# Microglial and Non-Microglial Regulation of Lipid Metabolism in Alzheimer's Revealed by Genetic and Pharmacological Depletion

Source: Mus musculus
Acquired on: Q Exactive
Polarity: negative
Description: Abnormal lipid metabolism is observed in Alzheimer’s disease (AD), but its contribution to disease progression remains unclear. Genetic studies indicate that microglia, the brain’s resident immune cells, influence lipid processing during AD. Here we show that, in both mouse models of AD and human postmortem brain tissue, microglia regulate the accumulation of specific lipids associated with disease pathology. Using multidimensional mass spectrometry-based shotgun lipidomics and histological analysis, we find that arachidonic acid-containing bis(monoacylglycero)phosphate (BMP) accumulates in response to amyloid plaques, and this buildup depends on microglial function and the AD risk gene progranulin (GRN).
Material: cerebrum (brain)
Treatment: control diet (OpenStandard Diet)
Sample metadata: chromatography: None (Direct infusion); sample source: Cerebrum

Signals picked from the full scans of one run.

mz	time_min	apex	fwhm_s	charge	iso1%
724.483	0.12	6.9e4	9	-	-
906.632	0.13	1.2e5	7	-	-
878.600	0.13	1.2e5	7	-	-
863.563	0.13	8.8e4	9	-	-
890.636	0.16	1.7e5	9	-	-
832.547	0.16	9.5e4	13	-	-
904.615	0.17	1.1e5	9	-	-
862.605	0.17	6.5e4	7	1	49
567.533	0.23	4.7e5	9	1	37
619.915	0.23	2.4e5	9	1	12
565.518	0.23	1.2e5	9	-	-
749.492	0.23	9.8e4	4	2	100
587.502	0.23	8.8e4	12	-	-
737.491	0.23	8.3e4	10	2	101
663.422	0.23	7.7e4	9	1	31
812.540	0.23	7.6e4	3	-	-
739.001	0.23	7.5e4	6	1	30
583.471	0.23	7.0e4	12	-	-
735.476	0.23	6.4e4	6	-	-
761.491	0.24	8.0e4	5	2	90
780.515	0.24	6.2e4	3	-	-
678.432	0.31	7.5e6	4	1	38
573.310	0.31	1.3e6	3	1	18
602.317	0.31	1.0e6	3	1	36
693.468	0.31	8.1e5	4	-	-
857.515	0.31	5.9e5	4	-	-
810.526	0.31	5.8e5	4	-	-
591.401	0.31	5.1e5	3	1	26
629.373	0.31	4.3e5	3	-	-
619.414	0.31	3.7e5	4	1	32
787.530	0.31	2.9e5	4	-	-
744.479	0.31	2.8e5	4	-	-
747.515	0.31	2.6e5	4	-	-
839.561	0.31	2.4e5	4	1	27
848.541	0.31	2.4e5	4	-	-
708.435	0.31	2.0e5	3	-	-
832.511	0.31	2.0e5	3	1	61
659.383	0.31	2.0e5	4	1	22
882.526	0.31	2.0e5	4	-	-
632.328	0.31	1.8e5	3	-	-
741.382	0.31	1.6e5	3	1	50
824.542	0.31	1.6e5	4	-	-
688.390	0.31	1.4e5	3	1	51
762.506	0.31	1.4e5	3	-	-
790.549	0.31	1.4e5	4	-	-
992.921	0.31	1.2e5	3	-	-
767.540	0.31	1.2e5	3	-	-
614.463	0.31	1.2e5	6	1	51
975.919	0.31	1.1e5	2	1	21
878.495	0.31	1.1e5	3	1	57
888.479	0.31	1.1e5	2	-	-
908.922	0.31	1.1e5	3	-	-
702.514	0.31	1.1e5	4	1	24
859.521	0.31	1.0e5	4	-	-
775.546	0.31	1.0e5	4	1	43
808.511	0.31	9.6e4	3	-	-
724.483	0.31	9.4e4	4	2	57
721.335	0.31	9.4e4	3	1	45
888.555	0.31	9.3e4	3	-	-
761.514	0.31	9.2e4	4	-	-
772.396	0.31	8.9e4	2	1	27
732.479	0.31	8.8e4	2	-	-
780.516	0.31	8.7e4	3	-	-
642.494	0.31	8.7e4	2	-	-
820.510	0.31	8.6e4	4	1	45
942.924	0.31	8.4e4	3	-	-
808.547	0.31	8.3e4	3	-	-
801.402	0.31	8.1e4	2	-	-
695.476	0.31	8.1e4	3	-	-
703.402	0.31	8.1e4	3	-	-
748.985	0.31	7.8e4	3	-	-
812.542	0.31	7.8e4	4	1	60
738.499	0.31	7.5e4	4	1	75
700.538	0.31	7.2e4	2	1	60
699.494	0.31	7.1e4	4	-	-
797.531	0.31	6.7e4	4	-	-
749.477	0.31	6.6e4	2	-	-
735.978	0.31	6.6e4	4	2	118
784.547	0.31	6.5e4	4	-	-
761.993	0.31	6.5e4	4	-	-
769.500	0.31	6.5e4	3	-	-
743.439	0.31	6.3e4	4	-	-
973.548	0.31	6.2e4	3	-	-
834.526	0.46	8.1e6	11	1	53
885.547	0.46	3.1e6	11	1	51
788.542	0.46	2.0e6	11	1	45
778.512	0.46	9.7e5	11	1	46
686.474	0.46	8.5e5	5	1	38
888.621	0.46	8.3e5	5	1	52
786.526	0.46	7.0e5	11	-	-
883.531	0.46	6.3e5	12	1	47
838.557	0.46	5.6e5	11	-	-
858.519	0.46	3.4e5	11	-	-
766.537	0.46	3.4e5	4	1	53
811.530	0.46	3.3e5	11	1	29
694.472	0.46	3.2e5	11	-	-
760.511	0.46	2.8e5	11	-	-
774.542	0.46	2.3e5	4	1	64
748.473	0.46	2.2e5	6	1	33
708.435	0.46	2.2e5	10	-	-
746.511	0.46	2.1e5	2	-	-
762.505	0.46	1.7e5	6	1	56
816.574	0.46	1.6e5	5	1	49
745.483	0.46	1.5e5	11	-	-
750.542	0.46	1.4e5	3	1	47
878.600	0.46	1.4e5	10	1	47
865.500	0.46	1.4e5	12	-	-
726.541	0.46	1.3e5	2	-	-
904.616	0.46	1.3e5	4	1	49
849.545	0.46	1.3e5	11	1	28
906.632	0.46	1.3e5	8	1	67
973.781	0.46	1.3e5	7	1	67
748.522	0.46	1.2e5	2	1	45
681.441	0.46	1.1e5	12	-	-
891.641	0.46	1.0e5	4	-	-
909.547	0.46	1.0e5	11	1	62
881.516	0.46	1.0e5	16	-	-
773.531	0.46	9.0e4	2	-	-
772.526	0.46	8.8e4	4	-	-
825.545	0.46	8.4e4	11	-	-
663.422	0.46	8.1e4	10	-	-
750.498	0.46	8.1e4	5	1	35
798.536	0.46	8.0e4	10	-	-
587.319	0.46	7.7e4	3	-	-
794.545	0.46	7.2e4	3	-	-
806.495	0.46	7.1e4	6	-	-
840.563	0.46	7.0e4	11	-	-
886.604	0.46	7.0e4	4	-	-
764.522	0.46	6.8e4	4	-	-
598.359	0.46	6.8e4	6	-	-
724.985	0.46	6.6e4	5	-	-
738.501	0.47	6.7e4	4	-	-
728.556	0.47	6.1e4	3	-	-
943.538	0.50	9.9e4	5	-	-
721.335	0.50	9.5e4	3	-	-
761.491	0.50	8.3e4	5	-	-
804.516	0.50	7.9e4	6	-	-
814.559	0.50	7.5e4	10	1	56
565.437	0.50	7.0e4	4	-	-
718.464	0.50	6.7e4	5	-	-
742.385	0.59	7.1e4	5	-	-
797.531	0.59	6.2e4	5	-	-
812.541	0.60	6.4e4	6	-	-
804.515	0.60	6.1e4	13	-	-
820.510	0.64	7.0e4	11	-	-
703.402	0.71	9.1e4	5	-	-
891.921	0.71	7.9e4	12	-	-
726.369	0.72	4.9e5	9	1	36
609.948	0.72	3.8e5	23	-	-
675.939	0.72	2.6e5	11	-	-
709.941	0.72	2.3e5	13	-	-
708.435	0.72	2.3e5	9	1	48
576.952	0.72	2.0e5	12	-	-
756.380	0.72	1.9e5	9	1	46
973.781	0.72	1.2e5	9	1	62
878.495	0.72	1.1e5	7	1	48
790.936	0.72	1.0e5	18	-	-
617.945	0.72	1.0e5	16	-	-
590.949	0.72	9.5e4	16	-	-
624.952	0.72	8.9e4	24	-	-
680.955	0.72	7.9e4	9	-	-
808.511	0.72	7.7e4	4	-	-
881.516	0.72	7.6e4	16	-	-
759.464	0.72	7.3e4	41	-	-
888.555	0.72	7.1e4	4	-	-
856.927	0.72	6.2e4	16	1	54
700.937	0.72	6.2e4	10	-	-
752.847	0.72	6.2e4	18	-	-
909.927	0.72	6.1e4	10	-	-
690.943	0.72	1.1e5	22	-	-
580.962	0.72	9.5e4	31	-	-
608.951	0.72	9.2e4	13	2	48
558.953	0.75	1.1e5	12	-	-
578.273	0.77	7.0e4	13	-	-
742.937	0.78	2.6e5	23	-	-
641.946	0.78	9.9e4	8	-	-
726.438	0.78	8.0e4	13	-	-
676.441	0.78	7.9e4	14	-	-
691.944	0.78	9.0e4	13	-	-
843.432	0.78	7.5e4	15	-	-
841.926	0.78	6.3e4	12	-	-
610.449	0.82	1.2e5	12	-	-
708.935	0.82	1.0e5	9	-	-
559.951	0.83	4.6e5	18	-	-
592.947	0.83	4.4e5	23	-	-
642.944	0.83	3.6e5	32	2	41
692.940	0.83	3.5e5	20	-	-
659.945	0.83	2.9e5	14	-	-
792.934	0.83	2.7e5	3	-	-
725.936	0.83	2.4e5	17	-	-
987.838	0.83	2.4e5	10	-	-
625.942	0.83	2.2e5	14	-	-
825.930	0.83	2.2e5	21	-	-
875.926	0.83	2.2e5	10	1	22
958.918	0.83	2.1e5	6	-	-
842.930	0.83	1.9e5	17	-	-
575.945	0.83	1.6e5	16	-	-
808.928	0.83	1.6e5	17	1	70
975.919	0.83	1.2e5	10	1	30
758.931	0.83	1.2e5	11	-	-
941.918	0.83	1.2e5	10	-	-
584.949	0.83	1.1e5	3	-	-
560.453	0.83	1.1e5	10	-	-
593.448	0.83	1.1e5	10	-	-
991.914	0.83	1.0e5	13	-	-
743.439	0.83	9.6e4	9	-	-
567.948	0.83	9.5e4	19	-	-
741.941	0.83	8.2e4	9	-	-
667.942	0.83	8.1e4	12	-	-
591.949	0.83	8.0e4	18	-	-
793.435	0.83	7.7e4	6	-	-
565.518	0.83	7.2e4	9	1	40
809.430	0.83	6.9e4	9	2	157
959.421	0.83	6.8e4	5	-	-
658.947	0.83	6.8e4	6	-	-
934.940	0.83	6.7e4	3	-	-
626.444	0.83	6.1e4	3	-	-
673.479	0.99	3.0e5	7	1	45
701.510	0.99	2.2e5	7	-	-
771.392	0.99	2.1e5	7	-	-
858.468	0.99	1.9e5	7	-	-
741.382	0.99	1.8e5	7	-	-
828.458	0.99	1.4e5	7	-	-
723.494	0.99	1.2e5	7	-	-
617.945	0.99	1.0e5	7	-	-
721.335	0.99	1.0e5	6	-	-
776.434	0.99	9.6e4	4	-	-
826.431	0.99	9.5e4	4	-	-
859.931	0.99	8.5e4	4	-	-
620.417	0.99	7.5e4	4	-	-
591.476	0.99	7.4e4	7	1	39
642.494	1.03	6.9e4	7	-	-
619.915	1.04	1.8e5	4	-	-
858.925	1.04	1.6e5	3	1	42
749.477	1.04	1.3e5	24	-	-
973.781	1.04	1.2e5	12	-	-
693.443	1.04	8.6e4	3	-	-
863.563	1.04	7.7e4	4	-	-
750.497	1.04	7.5e4	3	-	-
909.424	1.04	7.4e4	3	-	-
794.545	1.04	7.3e4	5	-	-
860.939	1.04	7.3e4	7	-	-
709.369	1.04	6.9e4	3	-	-
717.939	1.04	6.8e4	6	-	-
868.948	1.04	6.4e4	3	-	-
952.833	1.05	1.4e6	18	1	19
986.835	1.05	1.4e6	18	-	-
886.842	1.05	1.1e6	18	1	16
686.474	1.05	9.7e5	4	1	40
778.512	1.05	7.0e5	4	-	-
888.621	1.05	5.8e5	4	1	53
852.840	1.05	5.7e5	19	1	15
786.849	1.05	4.3e5	18	-	-
726.369	1.05	4.0e5	3	1	35
918.832	1.05	2.7e5	17	-	-
747.515	1.05	2.5e5	4	1	47
892.927	1.05	2.4e5	8	-	-
820.851	1.05	2.3e5	18	-	-
775.932	1.05	2.2e5	3	-	-
762.505	1.05	2.1e5	3	1	54
746.510	1.05	2.1e5	4	-	-
567.534	1.05	1.9e5	3	1	45
908.922	1.05	1.7e5	3	-	-
992.921	1.05	1.6e5	4	-	-
982.840	1.05	1.6e5	3	-	-
759.938	1.05	1.5e5	6	-	-
925.923	1.05	1.5e5	3	1	81
626.949	1.05	1.3e5	8	-	-
942.924	1.05	1.2e5	3	-	-
826.937	1.05	1.2e5	18	-	-
764.522	1.05	1.1e5	3	1	44
816.574	1.05	1.0e5	4	-	-
906.632	1.05	9.3e4	3	1	58
743.439	1.05	8.8e4	3	-	-
833.515	1.05	8.6e4	5	-	-
874.928	1.05	8.0e4	3	-	-
726.943	1.05	7.9e4	3	-	-
660.446	1.05	7.9e4	12	2	41
676.945	1.05	7.5e4	5	-	-
909.547	1.05	7.4e4	4	-	-
757.383	1.05	7.2e4	3	-	-
876.427	1.05	7.2e4	3	-	-
724.484	1.05	6.9e4	3	-	-
650.941	1.05	6.8e4	7	1	33
926.424	1.05	6.6e4	4	-	-
761.491	1.05	6.6e4	3	2	113
890.929	1.05	6.4e4	3	-	-
790.535	1.06	5.7e5	3	1	57
766.537	1.06	4.4e5	4	1	46
857.465	1.06	3.6e5	8	-	-
774.542	1.06	3.3e5	3	1	63
827.455	1.06	2.9e5	7	-	-
673.392	1.06	2.5e5	18	1	37
887.476	1.06	2.0e5	7	-	-
750.542	1.06	2.0e5	3	1	44
726.541	1.06	1.8e5	3	1	52
834.581	1.06	1.5e5	5	1	53
564.534	1.06	1.3e5	3	1	43
643.381	1.06	1.3e5	18	1	31
702.514	1.06	1.1e5	7	-	-
772.526	1.06	1.1e5	3	-	-
773.530	1.06	1.1e5	4	-	-
684.539	1.06	1.0e5	4	1	61
738.503	1.06	1.0e5	3	2	65
630.376	1.06	8.7e4	8	-	-
742.537	1.06	8.5e4	3	1	32
736.483	1.06	8.2e4	3	-	-
742.385	1.06	7.9e4	7	-	-
732.479	1.06	7.5e4	4	1	49
891.641	1.06	7.4e4	4	-	-
737.492	1.06	7.4e4	4	-	-
557.309	1.06	7.3e4	4	-	-
917.486	1.06	7.2e4	7	-	-
944.541	1.06	7.2e4	4	-	-
798.644	1.06	6.8e4	2	-	-
550.518	1.06	6.5e4	3	-	-
794.567	1.06	6.1e4	3	1	52
578.273	1.09	1.1e5	8	1	30
756.380	1.14	1.8e5	9	-	-
565.437	1.14	1.7e5	12	-	-
808.568	1.20	6.3e4	6	-	-
567.534	1.31	1.2e5	5	1	46
726.370	1.36	2.8e5	7	-	-
578.273	1.36	7.3e4	23	1	40
756.380	1.51	1.7e5	9	-	-
727.373	1.51	1.5e5	9	-	-
973.781	1.51	1.1e5	9	-	-
835.584	1.51	7.0e4	8	-	-
686.474	1.70	1.1e6	6	1	40
790.535	1.70	6.5e5	5	1	53
766.536	1.70	4.8e5	6	1	48
857.465	1.70	4.4e5	5	1	51
774.542	1.70	3.7e5	5	1	54
827.455	1.70	2.8e5	6	-	-
673.392	1.70	2.8e5	6	-	-
746.510	1.70	2.6e5	6	-	-
762.506	1.70	2.3e5	6	1	53
771.392	1.70	2.3e5	5	1	41
887.475	1.70	2.2e5	5	1	47
750.542	1.70	2.1e5	6	1	54
741.382	1.70	2.1e5	6	1	48
726.541	1.70	1.9e5	5	1	42
834.580	1.70	1.8e5	3	-	-
749.477	1.70	1.7e5	7	-	-
674.482	1.70	1.6e5	7	-	-
564.534	1.70	1.6e5	2	1	44
748.524	1.70	1.5e5	6	1	49
643.381	1.70	1.5e5	6	-	-
684.539	1.70	1.5e5	5	1	45
772.526	1.70	1.4e5	4	-	-
906.632	1.70	1.1e5	6	-	-
943.538	1.70	1.0e5	6	1	64
598.359	1.70	1.0e5	6	1	31
721.335	1.70	9.9e4	5	1	51
591.476	1.70	9.9e4	3	-	-
832.547	1.70	9.7e4	7	-	-
975.919	1.70	9.2e4	6	2	62
942.924	1.70	8.9e4	6	-	-
948.838	1.70	8.8e4	6	-	-
732.479	1.70	8.6e4	3	1	42
778.573	1.70	8.4e4	3	1	43
722.512	1.70	8.3e4	5	1	31
801.402	1.70	8.3e4	4	1	47
761.993	1.70	8.2e4	6	-	-
764.522	1.70	8.2e4	6	1	56
749.993	1.70	8.2e4	7	2	120
699.494	1.70	8.1e4	5	-	-
718.464	1.70	8.1e4	4	-	-
738.501	1.70	8.0e4	7	1	68
728.556	1.70	7.9e4	3	1	50
808.664	1.70	7.7e4	3	1	45
798.643	1.70	7.6e4	4	1	45
735.476	1.70	7.6e4	5	-	-
812.538	1.70	7.3e4	3	-	-
742.536	1.70	7.0e4	6	-	-
557.309	1.70	6.8e4	13	-	-
747.977	1.70	6.7e4	7	-	-
550.518	1.70	6.5e4	3	-	-
808.568	1.70	6.5e4	8	1	58
727.001	1.70	6.4e4	3	2	89
862.605	1.70	6.4e4	3	1	65
974.784	1.70	6.3e4	6	-	-
973.548	1.70	6.2e4	5	1	62
917.486	1.70	6.2e4	11	1	54
886.604	1.70	6.2e4	6	1	48
700.525	1.70	6.1e4	5	-	-
610.449	1.70	6.1e4	6	-	-
724.483	1.73	6.3e4	8	-	-
828.458	1.74	1.4e5	5	1	21
782.432	1.74	6.3e4	7	-	-
756.380	1.76	1.2e5	2	1	46
727.373	1.76	1.2e5	3	-	-
708.435	1.81	1.4e5	6	-	-
565.437	1.81	1.1e5	6	-	-
973.781	1.81	8.7e4	6	-	-
834.580	1.84	1.4e5	7	-	-
858.925	1.84	8.1e4	7	-	-
737.993	1.84	6.3e4	6	-	-
738.501	1.96	8.3e4	7	-	-
917.486	1.96	7.6e4	4	1	41
